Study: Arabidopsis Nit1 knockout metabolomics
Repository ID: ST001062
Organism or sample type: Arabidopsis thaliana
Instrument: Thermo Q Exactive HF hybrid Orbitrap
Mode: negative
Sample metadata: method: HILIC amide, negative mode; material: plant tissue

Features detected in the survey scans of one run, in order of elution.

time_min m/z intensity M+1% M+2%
4.40 91.002 1.9e6 - -
4.40 345.119 1.1e6 14 -
4.40 178.815 1.0e6 - -
4.40 180.812 4.1e5 - -
4.40 399.057 3.5e5 - -
4.40 119.049 3.1e5 - -
4.40 299.114 2.7e5 - -
4.40 226.986 2.6e5 - -
4.40 173.050 2.3e5 - -
4.40 254.000 2.2e5 - -
4.40 173.002 2.0e5 - -
4.41 132.867 5.8e5 - -
4.43 117.018 2.1e6 - -
4.43 72.992 1.2e6 - -
4.43 226.934 2.4e5 - -
4.43 113.990 2.2e5 - -
4.44 100.003 1.7e6 - -
4.44 100.932 8.1e5 - -
4.44 521.203 5.8e5 27 -
4.44 133.050 4.9e5 - -
4.44 245.007 4.3e5 - -
4.44 149.045 1.9e5 - -
4.45 195.033 2.4e5 - -
4.46 117.018 1.6e6 - -
4.46 134.046 1.2e6 - -
4.46 112.984 3.8e5 - -
4.47 101.023 7.8e5 - -
4.48 72.992 1.1e6 - -
4.48 132.867 9.7e5 - -
4.48 195.050 1.8e5 - -
4.49 147.065 9.7e5 - -
4.49 149.045 1.8e5 - -
4.49 142.050 3.5e5 - -
4.52 100.003 1.4e6 - -
4.52 100.932 6.8e5 - -
4.52 104.006 3.5e5 - -
4.52 113.990 1.8e5 - -
4.53 91.002 1.9e6 - -
4.53 71.013 1.7e6 - -
4.53 89.023 8.3e5 - -
4.53 160.061 7.1e5 - -
4.53 142.050 6.7e5 4 -
4.53 190.928 3.6e5 - -
4.54 85.028 1.3e6 - -
4.55 132.867 1.5e6 - -
4.55 72.992 1.0e6 - -
4.55 101.023 6.6e5 - -
4.55 162.939 5.7e5 - -
4.55 272.026 2.9e5 - -
4.55 135.920 2.4e5 - -
4.55 119.946 2.4e5 - -
4.55 200.020 1.9e5 - -
4.56 147.065 1.1e6 - -
4.56 146.965 9.7e5 - -
4.56 128.958 4.3e5 - -
4.57 213.078 3.6e5 - -
4.58 117.018 9.0e5 - -
4.59 311.135 6.3e5 14 -
4.59 116.927 4.0e5 - -
4.59 581.189 2.2e5 25 -
4.62 134.864 9.4e5 - -
4.62 197.807 4.5e5 - -
4.62 323.098 4.0e5 - -
4.62 195.810 3.4e5 - -
4.62 220.061 3.3e5 - -
4.62 199.804 2.1e5 - -
4.62 211.028 1.9e5 - -
4.62 216.877 1.9e5 - -
4.63 112.987 2.0e6 - -
4.63 187.860 8.7e5 - -
4.63 162.838 6.0e5 - -
4.63 189.857 5.9e5 - -
4.63 322.093 3.0e5 - -
4.63 146.938 2.6e5 - -
4.63 351.862 2.5e5 - -
4.63 164.835 2.2e5 - -
4.63 353.859 2.1e5 - -
4.63 167.055 8.7e5 7 -
4.63 214.880 4.9e5 - -
4.64 160.841 6.8e5 - -
4.65 239.077 5.1e5 7 -
4.65 301.093 3.0e5 - -
4.65 359.099 1.9e5 - -
4.66 100.011 1.3e6 - -
4.66 315.885 2.4e5 - -
4.67 132.867 1.4e6 - -
4.67 226.936 4.4e5 - -
4.67 136.862 4.1e5 - -
4.67 272.944 2.8e5 - -
4.68 182.969 4.8e5 - -
4.68 447.959 2.2e5 - -
4.69 101.023 1.9e6 - -
4.69 96.959 3.0e5 - -
4.69 240.997 2.7e5 - -
4.69 130.997 2.3e5 - -
4.69 503.196 1.9e5 - -
4.69 174.015 1.9e5 - -
4.70 147.029 1.8e6 7 -
4.70 115.002 1.3e6 - -
4.70 391.033 1.2e6 - -
4.70 87.007 1.2e6 - -
4.70 73.028 1.0e6 - -
4.70 287.004 9.0e5 - -
4.70 210.982 7.9e5 - -
4.70 275.041 7.7e5 - -
4.70 226.983 7.0e5 - -
4.70 116.927 6.1e5 - -
4.70 226.986 5.6e5 - -
4.70 86.756 5.1e5 - -
4.70 230.997 4.9e5 - -
4.70 67.018 4.5e5 - -
4.70 119.027 3.7e5 - -
4.70 88.987 3.7e5 - -
4.70 390.037 3.4e5 - -
4.70 270.946 3.3e5 - -
4.70 166.995 3.0e5 - -
4.70 68.997 2.8e5 - -
4.70 560.071 2.6e5 - -
4.70 86.758 2.5e5 - -
4.70 170.993 2.2e5 - -
4.70 154.998 2.2e5 - -
4.70 60.992 2.1e5 - -
4.70 331.948 1.9e5 - -
4.70 303.036 1.9e5 - -
4.70 320.063 1.9e5 - -
4.70 91.259 1.8e5 - -
4.70 124.987 1.0e6 - -
4.70 63.503 6.4e5 - -
4.70 127.003 5.4e5 - -
4.70 400.945 3.4e5 24 -
4.70 290.945 2.5e5 - -
4.70 165.040 2.2e5 - -
4.71 91.002 2.1e6 - -
4.71 155.034 5.8e5 - -
4.71 74.990 5.0e5 - -
4.71 185.008 1.9e5 - -
4.72 101.012 2.3e5 - -
4.72 255.013 1.8e5 - -
4.72 256.020 1.4e6 - -
4.72 130.050 1.2e6 - -
4.72 322.078 8.4e5 - -
4.72 100.932 8.3e5 - -
4.72 198.007 8.3e5 - -
4.72 237.008 5.6e5 - -
4.72 304.068 3.5e5 - -
4.72 146.017 3.3e5 - -
4.72 72.016 2.7e5 - -
4.72 228.980 2.5e5 - -
4.72 256.971 2.3e5 - -
4.72 229.056 2.1e5 - -
4.72 119.030 1.8e5 - -
4.73 521.203 4.5e5 - -
4.73 163.024 4.2e5 - -
4.73 347.099 3.5e5 - -
4.73 63.505 3.3e5 - -
4.73 193.023 1.9e5 - -
4.73 113.012 1.8e5 - -
4.74 115.069 1.3e6 - -
4.74 238.044 4.8e5 - -
4.74 88.039 3.1e5 - -
4.74 119.034 3.1e5 - -
4.74 173.047 3.0e5 - -
4.74 330.083 3.0e5 - -
4.74 98.990 2.2e5 - -
4.75 143.005 2.2e5 - -
4.76 353.859 2.4e5 - -
4.76 220.061 2.4e5 - -
4.76 351.862 1.8e5 - -
4.76 315.885 1.8e5 - -
4.77 399.093 1.4e6 18 -
4.77 63.991 2.3e5 - -
4.77 544.097 1.9e5 - -
4.78 87.007 7.2e5 - -
4.78 231.010 4.4e5 - -
4.78 258.029 3.6e5 - -
4.78 226.933 3.1e5 - -
4.78 134.046 2.1e5 - -
4.79 243.062 1.4e6 12 -
4.79 312.095 1.1e6 10 -
4.79 100.003 1.0e6 - -
4.79 119.034 6.5e5 - -
4.79 289.068 6.4e5 - -
4.79 245.007 5.1e5 - -
4.79 306.058 4.9e5 - -
4.79 279.039 4.1e5 - -
4.79 254.031 3.8e5 - -
4.79 227.061 2.9e5 - -
4.79 222.077 2.6e5 - -
4.79 133.013 2.5e5 - -
4.79 254.091 2.5e5 - -
4.79 253.944 2.1e5 - -
4.79 247.004 1.9e5 - -
4.79 197.056 1.9e5 - -
4.79 292.932 1.9e5 - -
4.79 345.119 1.8e5 - -
4.80 253.940 2.6e5 - -
4.81 91.002 1.9e6 - -
4.81 172.999 2.3e5 - -
4.81 61.996 1.9e5 - -
4.83 100.003 9.1e5 - -
